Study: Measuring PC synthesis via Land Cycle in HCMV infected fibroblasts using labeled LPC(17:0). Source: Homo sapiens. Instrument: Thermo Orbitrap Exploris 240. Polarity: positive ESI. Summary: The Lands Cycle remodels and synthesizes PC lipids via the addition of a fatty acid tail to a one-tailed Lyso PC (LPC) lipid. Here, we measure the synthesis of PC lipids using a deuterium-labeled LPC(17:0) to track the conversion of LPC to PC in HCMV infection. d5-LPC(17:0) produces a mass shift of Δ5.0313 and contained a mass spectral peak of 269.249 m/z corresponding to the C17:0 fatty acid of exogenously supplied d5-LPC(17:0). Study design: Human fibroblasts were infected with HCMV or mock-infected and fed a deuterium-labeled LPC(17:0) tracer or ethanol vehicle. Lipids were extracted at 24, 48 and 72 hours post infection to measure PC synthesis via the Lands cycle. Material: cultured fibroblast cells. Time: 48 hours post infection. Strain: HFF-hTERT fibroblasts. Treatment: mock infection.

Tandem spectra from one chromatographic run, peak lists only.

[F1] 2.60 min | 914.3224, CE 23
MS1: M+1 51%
1. 102.1277 <100>
2. 278.8937 <7>
3. 339.8131 <4>
4. 416.7614 <4>
5. 429.8641 <4>
6. 599.1155 <14>
7. 600.1206 <6>
8. 618.3965 <5>
9. 621.1409 <4>
10. 751.0129 <4>

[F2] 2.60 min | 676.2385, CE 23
1. 86.9605 <12>
2. 117.0910 <100>
3. 118.0942 <28>
4. 175.1328 <66>
5. 175.1419 <13>
6. 176.1363 <25>
7. 233.1744 <14>
8. 234.1776 <28>
9. 323.8925 <14>
10. 640.0004 <16>

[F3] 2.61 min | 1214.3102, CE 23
1. 247.1478 <6>
2. 310.8430 <5>
3. 502.2042 <7>
4. 599.1154 <100>
5. 600.1198 <32>
6. 601.1204 <8>
7. 787.0128 <7>

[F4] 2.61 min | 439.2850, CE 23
1. 73.9880 <6>
2. 111.0669 <7>
3. 149.0595 <8>
4. 176.9263 <7>
5. 310.1335 <100>
6. 311.1297 <37>
7. 424.9533 <12>
8. 439.2862 <9>

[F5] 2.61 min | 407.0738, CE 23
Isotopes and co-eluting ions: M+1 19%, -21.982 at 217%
1. 202.0655 <1>
2. 407.0736 <100>

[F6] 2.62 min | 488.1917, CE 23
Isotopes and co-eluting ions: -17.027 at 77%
1. 85.9844 <91>
2. 154.0547 <90>
3. 157.8442 <79>
4. 170.0322 <100>
5. 387.3450 <82>

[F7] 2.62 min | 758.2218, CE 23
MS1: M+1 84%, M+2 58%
1. 149.0451 <14>
2. 202.0891 <9>
3. 221.0848 <17>
4. 225.0431 <9>
5. 239.0953 <18>
6. 281.0509 <40>
7. 295.1034 <10>
8. 299.0616 <100>
9. 341.0190 <15>
10. 355.0706 <35>
11. 359.0285 <41>
12. 372.2946 <5>
13. 415.0361 <40>
14. 429.0887 <66>
15. 441.0230 <6>
16. 475.0027 <6>
17. 503.1071 <60>
18. 563.2398 <7>

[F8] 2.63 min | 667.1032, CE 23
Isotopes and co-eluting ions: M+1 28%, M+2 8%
1. 90.9767 <19>
2. 179.0280 <3>
3. 184.0737 <5>
4. 258.0727 <3>
5. 261.2514 <3>
6. 534.7953 <3>
7. 599.1157 <100>
8. 600.1160 <4>

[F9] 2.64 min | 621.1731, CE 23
1. 149.0233 <16>
2. 193.0495 <58>
3. 237.0755 <14>
4. 577.1334 <100>

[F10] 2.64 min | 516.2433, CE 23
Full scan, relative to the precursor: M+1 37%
1. 71.0907 <90>
2. 309.8675 <88>
3. 342.9069 <81>
4. 487.7513 <100>
5. 504.5942 <87>

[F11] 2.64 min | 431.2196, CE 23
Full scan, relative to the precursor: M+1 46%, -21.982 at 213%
1. 74.9381 <2>
2. 349.9182 <2>
3. 361.0240 <4>
4. 387.0976 <5>
5. 431.2189 <100>

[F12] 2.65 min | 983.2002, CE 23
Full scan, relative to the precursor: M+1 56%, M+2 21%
1. 102.9121 <4>
2. 118.0422 <4>
3. 134.1607 <4>
4. 166.9539 <5>
5. 198.0777 <4>
6. 407.0737 <40>
7. 468.8287 <4>
8. 529.0789 <4>
9. 599.1152 <100>
10. 599.1709 <7>
11. 600.1184 <6>
12. 634.6432 <4>
13. 747.5538 <4>
14. 980.5962 <4>

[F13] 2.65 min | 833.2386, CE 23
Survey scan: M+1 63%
1. 193.0499 <6>
2. 194.0532 <3>
3. 202.0891 <4>
4. 221.0847 <4>
5. 239.0950 <3>
6. 256.8212 <5>
7. 281.0518 <3>
8. 299.0627 <5>
9. 355.0707 <12>
10. 356.0699 <11>
11. 416.0337 <3>
12. 572.8332 <2>
13. 599.1154 <11>
14. 650.0275 <2>
15. 815.2100 <13>
16. 816.2114 <100>

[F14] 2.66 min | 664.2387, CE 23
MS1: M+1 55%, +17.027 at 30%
1. 76.0146 <47>
2. 98.0559 <49>
3. 102.9371 <46>
4. 184.0735 <54>
5. 190.2131 <46>
6. 193.0493 <85>
7. 202.0890 <100>
8. 228.7907 <55>
9. 369.4165 <53>
10. 382.0679 <51>
11. 435.4336 <49>
12. 571.0590 <54>
13. 577.1319 <97>
14. 621.1576 <59>

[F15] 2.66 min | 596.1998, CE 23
1. 202.0891 <3>
2. 578.1370 <2>
3. 579.1396 <100>
4. 596.1999 <19>

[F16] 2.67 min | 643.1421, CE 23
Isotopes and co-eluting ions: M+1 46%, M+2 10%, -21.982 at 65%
1. 643.1417 <100>

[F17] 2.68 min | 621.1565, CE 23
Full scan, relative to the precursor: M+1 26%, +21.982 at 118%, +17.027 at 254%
1. 149.0233 <2>
2. 193.0496 <7>
3. 237.0757 <2>
4. 577.1337 <14>
5. 621.1595 <100>

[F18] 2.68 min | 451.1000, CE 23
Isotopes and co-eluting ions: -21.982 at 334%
1. 62.0803 <1>
2. 65.9144 <1>
3. 202.0657 <2>
4. 231.0719 <1>
5. 255.2614 <1>
6. 281.7802 <1>
7. 290.2766 <1>
8. 308.8185 <1>
9. 451.0998 <100>

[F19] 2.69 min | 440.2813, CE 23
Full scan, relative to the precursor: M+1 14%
1. 50.9531 <2>
2. 57.0726 <3>
3. 81.8704 <2>
4. 110.9368 <3>
5. 129.0369 <3>
6. 198.8836 <2>
7. 219.1743 <3>
8. 311.1298 <100>

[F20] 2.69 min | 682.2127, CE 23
1. 97.9549 <14>
2. 169.0325 <14>
3. 171.0657 <15>
4. 270.7375 <15>
5. 312.9099 <15>
6. 548.4986 <16>
7. 577.1334 <18>
8. 665.1846 <100>

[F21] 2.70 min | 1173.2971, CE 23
1. 259.0917 <5>
2. 309.7157 <6>
3. 526.4011 <5>
4. 540.7530 <6>
5. 599.1154 <100>
6. 600.1206 <26>
7. 601.1250 <7>

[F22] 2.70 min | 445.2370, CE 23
1. 165.0370 <2>
2. 175.1295 <2>
3. 202.0656 <5>
4. 236.2929 <2>
5. 359.0285 <3>
6. 418.3500 <2>
7. 445.2368 <100>

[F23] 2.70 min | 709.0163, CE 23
1. 287.7225 <3>
2. 310.3089 <3>
3. 393.4770 <3>
4. 599.1154 <100>
5. 651.0580 <14>
6. 695.8761 <3>
7. 706.6193 <4>
8. 709.0170 <32>

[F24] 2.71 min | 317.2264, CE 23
1. 53.9578 <4>
2. 57.0616 <5>
3. 79.0191 <4>
4. 317.2294 <100>

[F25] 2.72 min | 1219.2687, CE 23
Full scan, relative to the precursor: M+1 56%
1. 491.4797 <4>
2. 521.8983 <4>
3. 599.1154 <100>
4. 600.1183 <26>
5. 641.6685 <5>
6. 641.7480 <4>
7. 643.1412 <89>
8. 706.5123 <5>
9. 815.5380 <5>
10. 898.2862 <4>

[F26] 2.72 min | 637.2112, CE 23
1. 70.0655 <14>
2. 113.0502 <12>
3. 392.3053 <17>
4. 620.1874 <75>
5. 621.1604 <100>

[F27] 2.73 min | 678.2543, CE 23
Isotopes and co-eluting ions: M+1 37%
1. 132.1267 <54>
2. 168.0251 <59>
3. 202.0891 <100>
4. 278.8447 <59>
5. 434.8012 <65>

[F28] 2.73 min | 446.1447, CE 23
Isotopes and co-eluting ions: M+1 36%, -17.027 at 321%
1. 101.9048 <100>
2. 260.1898 <92>

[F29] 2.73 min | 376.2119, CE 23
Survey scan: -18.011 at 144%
1. 63.1876 <72>
2. 76.6863 <84>
3. 128.5502 <72>
4. 164.5293 <70>
5. 169.6331 <80>
6. 213.5666 <91>
7. 248.1412 <100>
8. 289.5505 <92>
9. 311.2319 <85>
10. 312.9289 <75>
11. 325.4825 <90>

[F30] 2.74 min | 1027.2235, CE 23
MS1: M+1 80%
1. 234.7837 <2>
2. 451.0998 <2>
3. 599.1142 <20>
4. 600.1184 <6>
5. 871.7619 <3>
6. 979.1243 <2>
7. 995.3357 <2>
8. 1027.2261 <100>

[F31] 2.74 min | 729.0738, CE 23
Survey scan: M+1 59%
1. 113.0599 <2>
2. 126.9731 <2>
3. 202.0889 <3>
4. 215.8638 <2>
5. 365.2271 <2>
6. 399.8383 <2>
7. 468.0601 <2>
8. 599.1155 <100>
9. 600.1208 <3>

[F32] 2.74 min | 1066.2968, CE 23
1. 146.8870 <2>
2. 193.0498 <7>
3. 213.9173 <2>
4. 330.1654 <2>
5. 385.0922 <4>
6. 429.1176 <5>
7. 473.1477 <3>
8. 473.4154 <2>
9. 599.1151 <29>
10. 600.1185 <10>
11. 601.1265 <3>
12. 1005.2473 <4>
13. 1049.2708 <100>
14. 1050.2737 <6>

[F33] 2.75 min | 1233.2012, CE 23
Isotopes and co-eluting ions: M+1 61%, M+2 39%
1. 163.0577 <3>
2. 193.0502 <7>
3. 236.2293 <3>
4. 237.0764 <3>
5. 245.0177 <3>
6. 328.7015 <3>
7. 385.0945 <4>
8. 429.1185 <4>
9. 545.2850 <3>
10. 599.1157 <100>
11. 600.1179 <19>
12. 601.1232 <4>
13. 607.4180 <3>
14. 621.1617 <4>
15. 657.0742 <15>
16. 789.9169 <3>
17. 814.2049 <4>
18. 994.2631 <3>

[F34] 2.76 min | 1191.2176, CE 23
1. 157.1083 <5>
2. 157.9258 <4>
3. 439.5192 <4>
4. 439.8900 <5>
5. 500.0269 <5>
6. 599.1152 <100>
7. 600.1191 <36>
8. 601.1235 <6>
9. 785.7077 <5>
10. 806.5258 <4>
11. 836.5444 <5>
12. 949.2168 <5>
13. 1053.4644 <6>

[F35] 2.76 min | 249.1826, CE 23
1. 120.9273 <1>
2. 138.9425 <1>
3. 183.1433 <1>
4. 249.1828 <100>

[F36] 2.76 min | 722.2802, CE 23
1. 95.0894 <17>
2. 182.1269 <16>
3. 339.8817 <14>
4. 365.8327 <20>
5. 441.2817 <18>
6. 561.0465 <18>
7. 599.1128 <19>
8. 600.1174 <100>

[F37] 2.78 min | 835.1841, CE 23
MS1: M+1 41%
1. 599.1151 <1>
2. 835.1840 <100>

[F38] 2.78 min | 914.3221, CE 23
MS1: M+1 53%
1. 102.1277 <100>
2. 186.8716 <2>
3. 202.0890 <4>
4. 278.8939 <3>
5. 279.2840 <3>
6. 422.8962 <2>
7. 429.7466 <3>
8. 599.1154 <11>
9. 600.1191 <4>
10. 601.8606 <3>

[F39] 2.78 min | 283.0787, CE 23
1. 89.8748 <1>
2. 241.0685 <4>
3. 283.0787 <100>

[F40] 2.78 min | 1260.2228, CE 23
1. 202.0658 <6>
2. 202.8066 <3>
3. 364.1197 <4>
4. 599.1153 <100>
5. 600.1194 <21>
6. 601.1231 <4>
7. 678.9341 <3>

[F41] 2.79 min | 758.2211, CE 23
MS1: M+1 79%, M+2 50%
1. 149.0448 <10>
2. 167.0555 <10>
3. 202.0890 <8>
4. 221.0848 <18>
5. 225.0432 <11>
6. 239.0945 <24>
7. 281.0509 <32>
8. 295.1033 <7>
9. 299.0616 <100>
10. 299.0817 <6>
11. 341.0180 <10>
12. 344.9774 <6>
13. 355.0698 <53>
14. 359.0279 <38>
15. 415.0357 <44>
16. 429.0885 <69>
17. 503.1069 <52>
18. 758.2262 <7>

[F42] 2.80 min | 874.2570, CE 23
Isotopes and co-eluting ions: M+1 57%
1. 193.0494 <11>
2. 202.0889 <4>
3. 281.1020 <5>
4. 354.6921 <2>
5. 385.0948 <4>
6. 428.0334 <2>
7. 599.1155 <12>
8. 647.1691 <3>
9. 769.1759 <4>
10. 813.2034 <7>
11. 857.2285 <100>
12. 858.2357 <3>

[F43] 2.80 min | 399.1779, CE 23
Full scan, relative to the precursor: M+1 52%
1. 87.9499 <2>
2. 112.0172 <2>
3. 116.1580 <2>
4. 160.8516 <2>
5. 181.1510 <2>
6. 344.4093 <3>
7. 381.3145 <3>
8. 399.1775 <100>

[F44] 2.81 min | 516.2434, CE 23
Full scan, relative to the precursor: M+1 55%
1. 516.2427 <100>

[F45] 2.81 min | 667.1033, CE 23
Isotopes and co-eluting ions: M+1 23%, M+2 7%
1. 90.9765 <17>
2. 117.8547 <3>
3. 184.0734 <4>
4. 241.0970 <3>
5. 367.3056 <3>
6. 498.0322 <3>
7. 529.9184 <2>
8. 599.1155 <100>

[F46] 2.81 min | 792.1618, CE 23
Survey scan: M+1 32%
1. 117.0909 <1>
2. 175.1329 <1>
3. 214.9172 <1>
4. 792.1610 <100>

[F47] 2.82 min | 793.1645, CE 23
1. 85.8927 <1>
2. 175.1330 <1>
3. 175.7940 <1>
4. 216.8627 <1>
5. 216.9233 <2>
6. 234.8721 <1>
7. 265.1476 <1>
8. 289.8555 <1>
9. 447.0961 <1>
10. 599.1158 <2>
11. 630.5498 <1>
12. 793.1645 <100>

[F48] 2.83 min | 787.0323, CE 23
1. 193.0495 <40>
2. 194.0529 <6>
3. 385.0919 <5>
4. 599.1154 <4>
5. 769.1758 <73>
6. 770.1794 <100>

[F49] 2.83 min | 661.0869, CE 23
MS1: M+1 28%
1. 77.0853 <1>
2. 82.9448 <2>
3. 96.8807 <1>
4. 154.1377 <1>
5. 190.8656 <1>
6. 193.0498 <1>
7. 531.9857 <1>
8. 601.1243 <1>
9. 633.0887 <2>
10. 635.6367 <1>
11. 661.0859 <100>

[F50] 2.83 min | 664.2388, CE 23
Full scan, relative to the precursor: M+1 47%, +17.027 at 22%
1. 81.0423 <94>
2. 193.0495 <91>
3. 212.7511 <100>
4. 224.8961 <88>
5. 226.2392 <87>
6. 466.1715 <90>

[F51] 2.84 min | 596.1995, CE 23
1. 578.1376 <3>
2. 579.1398 <100>
3. 596.1989 <27>

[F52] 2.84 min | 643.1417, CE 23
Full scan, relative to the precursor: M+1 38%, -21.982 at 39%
1. 643.1416 <100>

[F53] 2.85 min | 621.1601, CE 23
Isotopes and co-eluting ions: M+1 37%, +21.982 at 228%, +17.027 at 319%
1. 149.0233 <2>
2. 193.0494 <8>
3. 237.0753 <2>
4. 577.1334 <14>
5. 621.1593 <100>

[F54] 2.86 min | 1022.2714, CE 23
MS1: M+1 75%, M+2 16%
1. 193.0498 <9>
2. 194.0530 <3>
3. 202.0890 <4>
4. 237.0759 <3>
5. 385.0913 <4>
6. 386.0967 <5>
7. 429.1187 <6>
8. 430.1212 <3>
9. 431.1248 <2>
10. 599.1159 <19>
11. 600.1193 <6>
12. 601.1224 <3>
13. 813.7461 <2>
14. 919.6194 <2>
15. 963.2231 <2>
16. 1006.2488 <14>
17. 1007.2510 <100>
18. 1008.2593 <4>

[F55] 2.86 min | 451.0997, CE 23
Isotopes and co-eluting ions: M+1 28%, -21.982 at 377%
1. 142.0084 <1>
2. 172.8055 <1>
3. 202.1219 <1>
4. 243.8240 <1>
5. 347.0880 <1>
6. 431.1111 <1>
7. 451.0995 <100>

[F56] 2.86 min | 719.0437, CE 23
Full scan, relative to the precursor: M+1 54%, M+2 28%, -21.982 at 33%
1. 142.9383 <8>
2. 203.0853 <8>
3. 597.9248 <2>
4. 599.1157 <100>
5. 600.1195 <2>
6. 719.0489 <3>

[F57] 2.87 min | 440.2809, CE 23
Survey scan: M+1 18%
1. 93.0008 <4>
2. 219.1746 <6>
3. 237.0552 <4>
4. 311.1297 <100>
5. 380.3443 <5>
6. 440.2798 <14>

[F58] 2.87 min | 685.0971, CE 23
1. 107.9668 <46>
2. 202.0891 <7>
3. 221.0846 <9>
4. 225.0425 <11>
5. 239.0952 <13>
6. 240.0952 <7>
7. 295.1026 <9>
8. 299.0621 <12>
9. 341.0183 <9>
10. 342.0178 <12>
11. 355.0702 <49>
12. 356.0704 <36>
13. 359.0282 <34>
14. 360.0283 <24>
15. 429.0889 <70>
16. 430.0892 <100>
17. 600.1191 <59>
18. 639.0486 <9>

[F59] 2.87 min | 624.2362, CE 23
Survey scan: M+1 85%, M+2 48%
1. 113.0458 <45>
2. 202.0890 <100>
3. 250.8894 <44>
4. 295.1033 <63>
5. 358.3203 <53>
6. 520.9809 <48>

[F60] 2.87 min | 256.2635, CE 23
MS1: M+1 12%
1. 256.2634 <100>

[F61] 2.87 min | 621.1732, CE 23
1. 149.0233 <16>
2. 193.0496 <56>
3. 237.0753 <13>
4. 577.1339 <100>

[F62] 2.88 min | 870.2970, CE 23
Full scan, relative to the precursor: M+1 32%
1. 102.1276 <100>
2. 200.9216 <6>
3. 287.8592 <6>
4. 301.1840 <6>
5. 599.1187 <18>
6. 635.5413 <7>

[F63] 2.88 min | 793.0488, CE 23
1. 117.0910 <76>
2. 126.1416 <44>
3. 161.9545 <44>
4. 234.8711 <52>
5. 555.0864 <58>
6. 580.3605 <52>
7. 599.1160 <100>

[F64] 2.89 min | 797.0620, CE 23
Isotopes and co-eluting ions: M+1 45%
1. 90.9769 <12>
2. 186.8271 <8>
3. 202.0889 <16>
4. 210.9546 <8>
5. 220.9352 <34>
6. 222.0776 <8>
7. 423.5024 <8>
8. 464.2621 <9>
9. 511.3036 <9>
10. 599.1160 <100>
11. 600.1251 <9>
12. 616.9296 <8>

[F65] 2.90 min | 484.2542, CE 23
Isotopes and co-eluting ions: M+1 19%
1. 58.0076 <50>
2. 71.9506 <49>
3. 140.0166 <45>
4. 146.9382 <44>
5. 150.9400 <52>
6. 241.0291 <43>
7. 265.9789 <48>
8. 274.0764 <48>
9. 337.1282 <100>
10. 355.1363 <52>

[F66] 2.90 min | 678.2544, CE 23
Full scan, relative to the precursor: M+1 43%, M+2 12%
1. 82.0744 <46>
2. 109.9538 <49>
3. 133.1171 <50>
4. 151.9865 <50>
5. 173.0570 <46>
6. 178.1245 <49>
7. 182.9936 <50>
8. 202.0892 <100>
9. 213.9426 <52>
10. 231.2267 <49>
11. 395.4705 <50>
12. 400.2651 <51>

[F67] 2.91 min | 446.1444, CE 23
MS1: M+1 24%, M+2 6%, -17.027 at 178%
1. 120.0792 <83>
2. 135.1266 <81>
3. 149.1375 <83>
4. 181.1395 <89>
5. 183.1350 <100>
6. 253.2629 <82>

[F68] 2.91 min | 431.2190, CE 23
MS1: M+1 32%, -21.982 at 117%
1. 62.9544 <4>
2. 105.0796 <4>
3. 134.9124 <4>
4. 181.1895 <4>
5. 203.9803 <4>
6. 361.0265 <10>
7. 387.0976 <8>
8. 431.2192 <100>

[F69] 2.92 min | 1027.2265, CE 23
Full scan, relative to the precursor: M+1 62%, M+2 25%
1. 262.2301 <1>
2. 452.8780 <1>
3. 460.9556 <1>
4. 541.3509 <1>
5. 599.1159 <7>
6. 600.1177 <2>
7. 738.1454 <1>
8. 790.7666 <1>
9. 899.2416 <1>
10. 1027.2266 <100>

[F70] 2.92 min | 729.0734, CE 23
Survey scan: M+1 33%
1. 192.1621 <2>
2. 204.7897 <2>
3. 216.0484 <3>
4. 222.9572 <3>
5. 256.8260 <2>
6. 418.0930 <2>
7. 432.1007 <3>
8. 599.1153 <100>
9. 600.1200 <4>
10. 705.9722 <3>

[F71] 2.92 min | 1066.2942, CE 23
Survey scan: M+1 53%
1. 143.1313 <3>
2. 193.0497 <6>
3. 202.0888 <5>
4. 243.2631 <3>
5. 385.0919 <5>
6. 429.1183 <8>
7. 473.1447 <4>
8. 599.1154 <39>
9. 600.1203 <9>
10. 857.6782 <3>
11. 889.1182 <3>
12. 894.1894 <3>
13. 933.5593 <3>
14. 940.3837 <3>
15. 961.2122 <3>
16. 1005.2426 <6>
17. 1049.2710 <100>
18. 1050.2722 <6>

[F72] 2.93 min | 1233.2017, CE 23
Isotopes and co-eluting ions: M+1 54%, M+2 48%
1. 139.9837 <4>
2. 342.3398 <4>
3. 359.0921 <4>
4. 429.1158 <5>
5. 432.0827 <5>
6. 565.6676 <5>
7. 599.1155 <100>
8. 600.1195 <33>
9. 601.1207 <7>
10. 657.0753 <5>
11. 882.8110 <5>

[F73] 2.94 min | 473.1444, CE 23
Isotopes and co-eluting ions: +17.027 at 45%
1. 64.0030 <4>
2. 65.9787 <4>
3. 92.0089 <4>
4. 202.0891 <8>
5. 305.2477 <4>
6. 385.0917 <13>
7. 429.1175 <15>
8. 473.1454 <100>

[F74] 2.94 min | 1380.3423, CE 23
1. 149.0226 <7>
2. 193.0496 <16>
3. 202.0891 <12>
4. 385.0924 <8>
5. 398.7221 <7>
6. 429.1197 <8>
7. 577.1342 <23>
8. 599.1160 <100>
9. 600.1201 <34>
10. 601.1196 <12>
11. 621.1568 <9>
12. 641.1066 <6>
13. 769.1786 <9>
14. 791.1581 <9>
15. 813.2067 <9>
16. 961.2289 <9>
17. 1153.2587 <9>
